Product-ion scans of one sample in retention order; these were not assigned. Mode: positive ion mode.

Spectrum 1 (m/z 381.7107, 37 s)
- [84.044,8]
- [84.080,6]
- [91.053,10]
- [110.071,9]
- [119.049,9]
- [120.081,4]
- [129.101,25]
- [136.075,100]
- [137.078,7]
- [147.044,8]
- [156.077,11]
- [181.097,15]
- [215.138,20]
- [239.150,10]
- [240.133,7]
- [292.132,7]
- [343.231,7]
- [380.193,13]
- [381.712,8]

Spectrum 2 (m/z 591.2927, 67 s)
- [84.082,6]
- [110.071,25]
- [120.081,6]
- [129.102,11]
- [138.064,5]
- [157.097,5]
- [178.133,23]
- [179.134,5]
- [185.092,6]
- [223.155,24]
- [235.094,7]
- [239.149,4]
- [240.136,5]
- [244.129,15]
- [251.148,8]
- [332.144,31]
- [333.149,10]
- [361.204,6]
- [425.726,5]
- [474.253,7]
- [517.767,7]
- [591.291,100]

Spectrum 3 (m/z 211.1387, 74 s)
- [81.033,13]
- [84.083,8]
- [86.098,12]
- [103.055,9]
- [112.087,7]
- [113.111,10]
- [114.092,24]
- [120.080,100]
- [124.097,6]
- [149.056,9]
- [154.075,8]
- [157.110,12]
- [164.100,7]
- [166.088,8]
- [168.056,7]
- [174.138,7]
- [183.151,6]
- [187.017,6]
- [187.084,6]
- [193.068,7]
- [195.078,8]
- [209.089,10]

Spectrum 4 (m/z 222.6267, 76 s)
- [84.043,47]
- [86.094,25]
- [87.059,10]
- [111.074,9]
- [115.088,17]
- [120.083,22]
- [128.091,10]
- [129.064,11]
- [130.049,100]
- [146.062,8]
- [151.082,17]
- [173.128,55]
- [176.056,17]
- [176.140,9]
- [186.131,9]
- [187.122,14]
- [194.119,10]
- [199.115,14]
- [201.117,18]
- [211.060,10]
- [215.052,9]
- [221.093,23]

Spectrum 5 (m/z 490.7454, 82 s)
- [110.070,9]
- [116.070,15]
- [129.102,7]
- [229.155,6]
- [244.129,6]
- [245.129,5]
- [261.123,7]
- [303.156,4]
- [341.184,4]
- [360.687,100]
- [361.190,43]
- [361.690,9]
- [488.252,4]

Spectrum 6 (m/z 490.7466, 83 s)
- [110.071,9]
- [116.070,12]
- [129.102,7]
- [229.155,6]
- [244.131,4]
- [341.182,4]
- [360.688,100]
- [361.190,43]
- [361.691,7]

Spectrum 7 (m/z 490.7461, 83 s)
- [110.071,9]
- [116.071,14]
- [129.102,7]
- [229.155,6]
- [244.129,5]
- [360.688,100]
- [361.189,38]
- [361.690,9]

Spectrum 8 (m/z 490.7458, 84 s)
- [110.071,7]
- [116.070,11]
- [129.102,6]
- [229.154,5]
- [244.128,4]
- [360.688,100]
- [361.190,38]
- [361.691,9]

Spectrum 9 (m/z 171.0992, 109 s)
- [84.956,6]
- [99.059,5]
- [110.074,8]
- [130.996,4]
- [137.041,8]
- [143.115,6]
- [152.039,10]
- [161.043,9]
- [161.082,8]
- [171.099,100]

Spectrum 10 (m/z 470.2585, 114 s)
- [147.077,12]
- [151.089,6]
- [153.140,4]
- [181.098,4]
- [181.133,32]
- [199.091,8]
- [209.128,9]
- [227.088,9]
- [229.101,6]
- [244.130,100]
- [245.133,11]
- [452.251,5]

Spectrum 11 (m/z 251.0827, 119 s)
- [82.052,12]
- [84.044,15]
- [84.078,14]
- [86.095,25]
- [97.066,14]
- [110.071,21]
- [120.080,20]
- [121.079,12]
- [125.036,11]
- [127.090,14]
- [132.099,10]
- [133.062,11]
- [165.077,11]
- [174.125,11]
- [201.018,11]
- [211.140,11]
- [218.127,11]
- [224.166,10]
- [227.121,12]
- [233.138,17]
- [246.160,11]
- [251.085,100]

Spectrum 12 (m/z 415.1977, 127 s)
- [86.098,6]
- [91.054,8]
- [110.072,8]
- [115.086,4]
- [119.048,5]
- [129.103,7]
- [136.076,100]
- [137.078,9]
- [185.101,5]
- [213.126,4]
- [227.115,28]
- [239.104,11]
- [244.139,15]
- [249.099,5]
- [273.149,5]
- [282.153,5]
- [287.144,5]
- [314.206,6]
- [354.680,5]
- [379.214,4]
- [407.206,13]

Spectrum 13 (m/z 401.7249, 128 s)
- [84.045,4]
- [84.080,37]
- [129.101,17]
- [130.049,13]
- [136.074,22]
- [147.076,29]
- [155.117,5]
- [181.132,7]
- [182.129,4]
- [183.149,5]
- [200.137,4]
- [227.101,14]
- [233.128,7]
- [244.128,100]
- [245.131,12]
- [261.122,10]
- [266.166,5]
- [281.196,7]
- [282.181,5]
- [299.206,25]
- [396.259,11]

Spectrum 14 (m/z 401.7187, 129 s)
- [84.042,4]
- [84.079,45]
- [101.105,4]
- [129.100,24]
- [130.047,13]
- [136.073,26]
- [147.074,31]
- [155.115,8]
- [181.131,10]
- [182.126,5]
- [183.146,6]
- [200.136,5]
- [227.099,16]
- [233.124,8]
- [244.125,100]
- [245.128,12]
- [261.119,10]
- [281.192,9]
- [282.177,4]
- [299.202,24]
- [338.840,5]
- [396.253,13]

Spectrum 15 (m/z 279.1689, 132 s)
- [84.039,6]
- [84.075,22]
- [86.090,19]
- [116.063,100]
- [117.067,5]
- [120.074,4]
- [129.094,48]
- [208.146,6]
- [210.148,4]
- [212.125,5]
- [230.135,31]
- [256.151,8]

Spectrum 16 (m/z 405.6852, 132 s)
- [84.039,5]
- [84.075,6]
- [91.048,8]
- [119.041,9]
- [120.073,7]
- [129.094,14]
- [130.041,5]
- [136.067,100]
- [137.069,9]
- [147.034,10]
- [147.067,13]
- [181.085,15]
- [227.089,4]
- [244.114,42]
- [245.115,6]
- [292.110,6]
- [391.171,7]
- [405.686,5]

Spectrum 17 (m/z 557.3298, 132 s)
- [84.075,30]
- [86.091,16]
- [110.063,7]
- [116.062,11]
- [129.094,82]
- [136.067,6]
- [157.124,8]
- [185.116,7]
- [217.105,12]
- [229.141,8]
- [230.136,33]
- [244.114,6]
- [256.149,16]
- [311.190,11]
- [329.198,39]
- [330.201,7]
- [369.226,20]
- [414.280,9]
- [442.274,91]
- [443.279,23]
- [507.235,7]
- [557.331,100]

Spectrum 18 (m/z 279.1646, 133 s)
- [84.037,6]
- [84.073,31]
- [85.077,5]
- [86.089,30]
- [116.061,100]
- [117.063,5]
- [120.070,9]
- [129.092,51]
- [183.137,5]
- [185.148,4]
- [197.150,6]
- [208.143,5]
- [230.132,28]
- [256.145,7]

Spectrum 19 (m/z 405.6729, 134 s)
- [84.035,4]
- [84.072,5]
- [86.088,8]
- [91.045,7]
- [119.038,7]
- [120.069,10]
- [129.089,12]
- [130.037,4]
- [136.063,100]
- [137.065,8]
- [147.029,10]
- [147.062,11]
- [181.080,14]
- [233.143,5]
- [239.129,4]
- [244.106,42]
- [245.108,5]
- [292.101,7]
- [391.160,9]

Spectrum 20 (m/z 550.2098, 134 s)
- [86.088,15]
- [110.061,52]
- [130.037,4]
- [137.058,17]
- [147.062,9]
- [165.050,16]
- [173.113,14]
- [193.043,11]
- [201.105,12]
- [209.083,5]
- [227.092,18]
- [234.087,23]
- [235.061,4]
- [314.176,4]
- [347.160,8]
- [415.167,5]
- [443.163,8]
- [532.201,100]
- [533.204,30]
- [550.211,50]

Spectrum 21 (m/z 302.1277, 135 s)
- [84.035,61]
- [86.086,11]
- [98.049,8]
- [102.043,9]
- [110.059,12]
- [115.073,13]
- [116.057,11]
- [119.036,8]
- [120.068,11]
- [129.088,9]
- [130.036,62]
- [136.060,89]
- [147.060,30]
- [169.115,42]
- [197.106,100]
- [198.107,9]
- [215.106,14]
- [227.078,45]
- [233.104,39]
- [244.102,83]
- [245.105,9]
- [261.095,26]

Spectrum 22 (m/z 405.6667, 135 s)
- [84.035,12]
- [84.072,18]
- [86.087,39]
- [91.045,18]
- [110.058,13]
- [119.036,8]
- [120.067,45]
- [129.088,27]
- [130.034,10]
- [134.056,9]
- [136.061,100]
- [137.064,10]
- [147.027,12]
- [147.059,15]
- [180.056,8]
- [181.079,17]
- [233.140,28]
- [244.103,44]
- [245.104,6]
- [261.132,14]
- [391.157,8]
- [405.668,7]

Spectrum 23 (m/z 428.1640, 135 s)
- [84.034,13]
- [86.085,18]
- [101.058,16]
- [104.039,11]
- [110.057,38]
- [166.040,13]
- [183.127,18]
- [211.118,11]
- [217.092,50]
- [235.090,10]
- [252.049,10]
- [266.091,13]
- [269.074,39]
- [296.124,23]
- [302.108,15]
- [314.133,20]
- [316.148,11]
- [363.132,11]
- [366.127,10]
- [380.125,100]
- [381.125,12]
- [397.117,19]

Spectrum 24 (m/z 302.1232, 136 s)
- [84.034,60]
- [84.070,25]
- [86.086,69]
- [98.048,15]
- [115.071,12]
- [116.056,16]
- [120.066,14]
- [127.107,13]
- [130.034,100]
- [136.059,100]
- [141.088,13]
- [147.058,35]
- [169.112,55]
- [183.090,23]
- [187.086,19]
- [197.104,95]
- [198.104,12]
- [215.104,20]
- [227.073,31]
- [233.099,39]
- [244.100,91]
- [261.090,24]

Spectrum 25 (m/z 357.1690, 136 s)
- [84.034,62]
- [84.070,44]
- [86.085,100]
- [101.059,8]
- [102.042,30]
- [115.072,26]
- [129.086,86]
- [130.034,23]
- [148.042,78]
- [183.127,9]
- [198.100,15]
- [210.134,9]
- [213.120,21]
- [226.091,73]
- [227.095,9]
- [227.116,12]
- [228.143,17]
- [261.114,14]
- [322.137,10]
- [325.181,8]
- [339.162,30]
- [342.207,15]

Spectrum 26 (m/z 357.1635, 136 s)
- [84.032,50]
- [84.069,38]
- [86.084,100]
- [101.056,8]
- [102.040,27]
- [115.070,16]
- [129.084,86]
- [130.031,30]
- [148.040,80]
- [183.123,9]
- [198.096,14]
- [210.131,8]
- [213.118,23]
- [226.088,86]
- [227.112,17]
- [228.138,14]
- [261.108,21]
- [261.136,8]
- [322.131,10]
- [325.180,9]
- [339.156,36]
- [342.202,18]

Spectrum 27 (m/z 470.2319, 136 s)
- [86.084,26]
- [110.056,6]
- [127.068,9]
- [130.031,10]
- [147.056,25]
- [155.059,8]
- [169.110,14]
- [183.124,28]
- [197.100,9]
- [211.115,29]
- [244.096,4]
- [260.125,12]
- [268.127,6]
- [302.129,21]
- [324.183,11]
- [339.192,15]
- [357.164,45]
- [358.166,8]
- [359.145,9]
- [367.182,10]
- [468.215,5]
- [470.232,100]

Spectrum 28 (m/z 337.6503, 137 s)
- [84.069,50]
- [86.084,13]
- [91.041,5]
- [110.056,9]
- [116.054,100]
- [117.057,4]
- [120.064,15]
- [129.084,31]
- [136.056,49]
- [155.096,6]
- [181.108,15]
- [182.105,6]
- [183.123,5]
- [200.112,4]
- [233.096,7]
- [244.132,12]
- [261.087,10]
- [281.157,8]
- [282.142,5]
- [299.166,37]
- [300.169,6]

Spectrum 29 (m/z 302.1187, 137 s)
- [84.033,16]
- [84.069,36]
- [86.084,100]
- [98.083,12]
- [110.055,10]
- [116.054,17]
- [120.063,10]
- [127.104,12]
- [129.085,22]
- [130.031,17]
- [130.067,9]
- [136.057,25]
- [147.056,8]
- [169.109,10]
- [183.087,23]
- [187.082,17]
- [197.100,28]
- [227.071,10]
- [233.097,9]
- [244.095,19]
- [261.089,9]
- [300.150,7]

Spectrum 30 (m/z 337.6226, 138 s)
- [84.030,8]
- [130.027,17]
- [136.052,14]
- [143.093,79]
- [144.096,5]
- [147.051,23]
- [171.084,18]
- [227.064,12]
- [233.089,20]
- [244.088,100]
- [245.090,10]
- [261.079,15]
- [268.120,5]

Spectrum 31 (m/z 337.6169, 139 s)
- [84.029,9]
- [130.026,20]
- [136.050,13]
- [143.091,75]
- [144.094,5]
- [147.049,23]
- [171.082,16]
- [227.061,10]
- [233.085,21]
- [244.084,100]
- [245.087,9]
- [261.075,14]
- [268.116,5]

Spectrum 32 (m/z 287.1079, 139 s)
- [112.066,14]
- [116.049,100]
- [117.053,5]
- [120.058,13]
- [127.063,12]
- [142.071,36]
- [155.053,7]
- [156.064,4]
- [169.077,12]
- [186.101,21]
- [197.066,7]
- [214.091,66]
- [215.092,6]

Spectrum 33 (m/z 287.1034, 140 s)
- [86.078,7]
- [112.064,17]
- [113.047,4]
- [116.047,100]
- [117.048,6]
- [120.056,14]
- [127.061,18]
- [142.069,33]
- [155.050,6]
- [156.063,8]
- [157.077,7]
- [169.075,15]
- [186.097,23]
- [197.064,6]
- [214.087,61]
- [215.090,7]

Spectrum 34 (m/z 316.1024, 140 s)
- [84.027,15]
- [84.064,15]
- [86.079,9]
- [102.035,7]
- [104.032,19]
- [112.064,16]
- [115.063,9]
- [120.055,18]
- [129.078,18]
- [130.023,19]
- [141.074,7]
- [147.048,7]
- [183.088,21]
- [188.057,20]
- [200.111,21]
- [201.083,15]
- [213.046,15]
- [227.065,12]
- [229.109,28]
- [240.086,11]
- [272.081,100]
- [273.083,12]

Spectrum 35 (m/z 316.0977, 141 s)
- [84.026,12]
- [84.062,16]
- [86.077,21]
- [104.030,17]
- [110.048,13]
- [112.063,12]
- [120.054,17]
- [129.073,21]
- [130.023,15]
- [141.071,9]
- [183.083,15]
- [188.053,22]
- [197.085,7]
- [200.107,20]
- [201.080,18]
- [213.038,9]
- [227.064,9]
- [229.105,37]
- [240.084,12]
- [255.057,6]
- [272.077,100]
- [273.077,12]

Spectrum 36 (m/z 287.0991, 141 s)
- [84.023,4]
- [86.078,16]
- [110.048,7]
- [112.062,16]
- [113.048,7]
- [116.045,100]
- [117.050,5]
- [120.054,19]
- [127.059,22]
- [130.041,4]
- [142.066,30]
- [155.049,9]
- [156.061,9]
- [157.072,5]
- [169.072,17]
- [186.094,26]
- [197.061,9]
- [214.085,77]
- [215.086,8]
- [253.075,4]

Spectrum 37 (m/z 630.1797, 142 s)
- [84.061,5]
- [86.076,3]
- [120.052,10]
- [129.072,26]
- [130.019,8]
- [147.042,21]
- [183.107,3]
- [217.072,4]
- [227.053,7]
- [240.079,9]
- [241.080,3]
- [244.073,66]
- [245.074,8]
- [272.075,3]
- [309.121,4]
- [341.102,4]
- [369.108,5]
- [387.114,5]
- [391.109,8]
- [627.224,6]
- [628.228,3]
- [630.180,100]

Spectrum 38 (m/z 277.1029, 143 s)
- [84.023,44]
- [84.060,19]
- [86.075,100]
- [98.036,7]
- [101.046,7]
- [115.057,8]
- [120.048,5]
- [129.068,9]
- [130.018,46]
- [136.040,10]
- [147.041,18]
- [169.092,23]
- [183.104,27]
- [190.093,6]
- [197.081,15]
- [197.120,5]
- [211.093,77]
- [212.098,11]
- [215.085,7]
- [227.048,24]
- [244.069,53]
- [245.073,6]

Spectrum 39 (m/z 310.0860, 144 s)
- [84.059,26]
- [86.073,13]
- [104.025,100]
- [110.043,5]
- [116.040,20]
- [120.050,32]
- [129.068,18]
- [130.015,8]
- [130.052,8]
- [147.073,16]
- [151.045,5]
- [154.059,5]
- [199.061,6]
- [217.075,18]
- [226.098,7]
- [238.065,8]
- [244.101,90]
- [245.068,16]
- [251.055,5]
- [279.047,8]
- [286.090,11]
- [300.094,5]

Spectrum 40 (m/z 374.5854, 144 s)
- [84.021,8]
- [84.058,8]
- [102.026,8]
- [104.024,8]
- [120.047,7]
- [129.067,6]
- [130.050,6]
- [147.072,13]
- [167.036,63]
- [168.038,5]
- [185.041,29]
- [215.026,11]
- [217.074,17]
- [226.093,8]
- [233.031,39]
- [234.034,4]
- [244.099,100]
- [245.082,13]

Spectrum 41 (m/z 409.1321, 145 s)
- [83.037,22]
- [86.072,17]
- [139.084,92]
- [140.087,7]
- [167.072,53]
- [168.076,4]
- [195.059,100]
- [196.061,8]
- [199.126,13]
- [215.080,28]
- [227.114,7]
- [298.095,4]

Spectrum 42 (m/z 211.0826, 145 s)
- [86.071,12]
- [98.032,4]
- [114.058,5]
- [126.039,1]
- [127.047,1]
- [138.088,6]
- [153.023,2]
- [154.029,17]
- [155.033,2]
- [155.108,4]
- [183.096,10]
- [184.099,1]
- [194.059,1]
- [195.035,1]
- [211.083,100]

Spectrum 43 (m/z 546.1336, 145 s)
- [116.036,18]
- [136.036,23]
- [143.076,11]
- [171.063,6]
- [215.077,6]
- [233.061,50]
- [234.063,6]
- [261.048,81]
- [262.050,12]
- [268.088,16]
- [279.054,11]
- [376.077,100]
- [377.081,21]
- [403.117,5]
- [431.103,6]

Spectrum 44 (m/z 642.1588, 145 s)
- [115.053,13]
- [118.052,5]
- [143.076,5]
- [198.066,15]
- [212.041,5]
- [226.053,34]
- [229.052,5]
- [230.048,4]
- [258.033,5]
- [355.058,12]
- [357.072,8]
- [455.083,4]
- [472.103,100]
- [473.105,23]
- [525.114,12]
- [642.159,17]

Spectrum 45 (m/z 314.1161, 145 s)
- [86.071,28]
- [98.067,11]
- [110.038,5]
- [112.079,27]
- [116.036,9]
- [120.045,5]
- [127.049,4]
- [129.064,6]
- [155.073,22]
- [157.087,9]
- [169.085,21]
- [197.072,32]
- [201.065,100]
- [202.068,7]
- [314.115,14]

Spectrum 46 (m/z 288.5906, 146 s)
- [86.069,26]
- [110.037,100]
- [111.039,5]
- [116.035,71]
- [138.023,4]
- [178.080,27]
- [223.087,41]
- [224.089,4]
- [251.073,47]
- [252.077,5]

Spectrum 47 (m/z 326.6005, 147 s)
- [84.017,8]
- [86.069,40]
- [130.008,17]
- [147.029,24]
- [169.079,25]
- [185.105,42]
- [197.066,16]
- [213.092,19]
- [227.030,16]
- [244.051,100]
- [245.054,10]
- [310.114,14]

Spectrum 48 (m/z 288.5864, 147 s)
- [86.069,25]
- [110.036,100]
- [111.039,4]
- [116.033,80]
- [161.056,4]
- [178.077,20]
- [223.084,42]
- [224.086,5]
- [251.070,48]
- [252.072,6]

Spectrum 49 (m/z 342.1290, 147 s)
- [86.069,16]
- [183.091,11]
- [211.078,12]
- [229.081,100]
- [230.084,11]
- [342.129,22]

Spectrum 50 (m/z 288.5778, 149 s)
- [86.066,27]
- [110.032,100]
- [111.035,5]
- [116.030,82]
- [117.032,4]
- [178.071,22]
- [183.085,4]
- [223.077,48]
- [224.079,5]
- [251.063,58]
- [252.065,7]

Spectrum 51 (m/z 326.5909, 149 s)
- [84.014,7]
- [86.066,42]
- [128.063,11]
- [130.004,16]
- [147.025,22]
- [169.074,23]
- [185.100,40]
- [197.060,14]
- [213.086,17]
- [227.024,18]
- [244.043,100]
- [245.045,10]
- [310.105,13]

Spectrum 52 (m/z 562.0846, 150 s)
- [104.014,12]
- [130.038,10]
- [175.043,7]
- [185.024,11]
- [203.028,8]
- [229.071,100]
- [230.073,12]
- [316.017,10]
- [360.064,15]

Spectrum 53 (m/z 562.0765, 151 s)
- [104.013,12]
- [130.037,11]
- [141.013,4]
- [175.041,8]
- [185.021,11]
- [203.025,7]
- [229.067,100]
- [230.071,14]
- [316.012,8]
- [360.059,15]

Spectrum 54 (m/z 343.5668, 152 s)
- [86.062,8]
- [112.042,16]
- [120.033,11]
- [127.036,15]
- [142.041,32]
- [155.020,11]
- [156.033,16]
- [157.046,7]
- [169.041,24]
- [183.077,6]
- [186.061,17]
- [197.025,12]
- [214.045,43]
- [215.049,6]
- [217.048,7]
- [229.064,100]
- [230.067,10]
- [243.039,6]
- [311.061,11]

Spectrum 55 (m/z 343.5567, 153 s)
- [86.059,6]
- [112.039,14]
- [120.029,10]
- [127.032,11]
- [142.037,33]
- [155.015,7]
- [156.029,17]
- [157.040,6]
- [169.036,18]
- [183.071,5]
- [185.086,4]
- [186.056,14]
- [197.019,9]
- [214.039,35]
- [215.045,5]
- [217.041,5]
- [229.057,100]
- [230.059,12]
- [243.030,5]
- [311.052,10]

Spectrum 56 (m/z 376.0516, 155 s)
- [86.057,6]
- [120.026,32]
- [217.034,23]
- [229.050,100]
- [230.052,9]
- [245.016,19]
- [376.051,28]

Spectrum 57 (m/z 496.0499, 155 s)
- [86.057,5]
- [116.017,4]
- [182.993,6]
- [183.066,23]
- [215.041,4]
- [265.992,35]
- [328.072,9]
- [351.042,100]
- [352.044,16]
- [379.024,22]
- [450.065,5]

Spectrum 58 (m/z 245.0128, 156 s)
- [98.013,10]
- [120.024,53]
- [121.027,4]
- [152.993,4]
- [154.001,35]
- [155.005,2]
- [172.031,5]
- [217.031,8]
- [245.013,100]

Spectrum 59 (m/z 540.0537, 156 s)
- [86.056,20]
- [125.995,4]
- [141.036,7]
- [155.045,12]
- [183.027,8]
- [183.062,15]
- [195.020,5]
- [200.045,63]
- [201.047,8]
- [211.045,7]
- [215.038,100]
- [216.040,10]
- [228.027,17]
- [230.006,4]
- [294.043,6]
- [308.051,9]
- [312.043,5]
- [316.038,8]
- [409.050,7]
- [418.043,6]
- [537.052,6]

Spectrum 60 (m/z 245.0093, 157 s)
- [98.012,6]
- [120.022,44]
- [121.026,3]
- [152.991,2]
- [153.998,24]
- [172.028,3]
- [217.028,6]
- [245.009,100]

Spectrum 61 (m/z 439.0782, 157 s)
- [86.054,42]
- [98.012,5]
- [116.014,26]
- [155.007,4]
- [183.060,53]
- [184.064,5]
- [211.041,100]
- [212.044,13]
- [213.054,9]
- [229.044,42]
- [324.071,59]
- [325.073,9]
- [326.049,40]
- [327.049,4]
- [439.078,78]

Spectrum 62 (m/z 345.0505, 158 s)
- [86.054,24]
- [110.016,100]
- [111.017,5]
- [116.013,31]
- [137.998,5]
- [165.978,7]
- [178.046,34]
- [183.058,4]
- [206.027,5]
- [211.041,5]
- [217.044,7]
- [223.045,56]
- [224.047,7]
- [229.042,59]
- [230.043,6]
- [234.007,6]
- [251.026,71]
- [252.028,8]

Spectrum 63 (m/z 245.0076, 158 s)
- [98.011,19]
- [99.014,4]
- [120.021,74]
- [121.025,4]
- [125.009,3]
- [152.986,4]
- [153.998,45]
- [155.000,5]
- [172.022,6]
- [217.027,8]
- [245.007,100]

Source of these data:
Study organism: Escherichia coli
Mass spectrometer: maXis 4G
Study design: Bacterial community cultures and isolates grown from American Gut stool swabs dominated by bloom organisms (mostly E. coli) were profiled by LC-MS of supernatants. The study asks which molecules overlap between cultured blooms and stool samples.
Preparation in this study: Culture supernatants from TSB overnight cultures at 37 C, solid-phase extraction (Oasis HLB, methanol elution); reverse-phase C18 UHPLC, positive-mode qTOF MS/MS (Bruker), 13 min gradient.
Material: culture supernatant
Extract: solid-phase extraction, methanol eluate
Medium: tryptic soy broth
Study: AMG Bloom Attack
Keywords: bacteria, cultures, bloom
Repository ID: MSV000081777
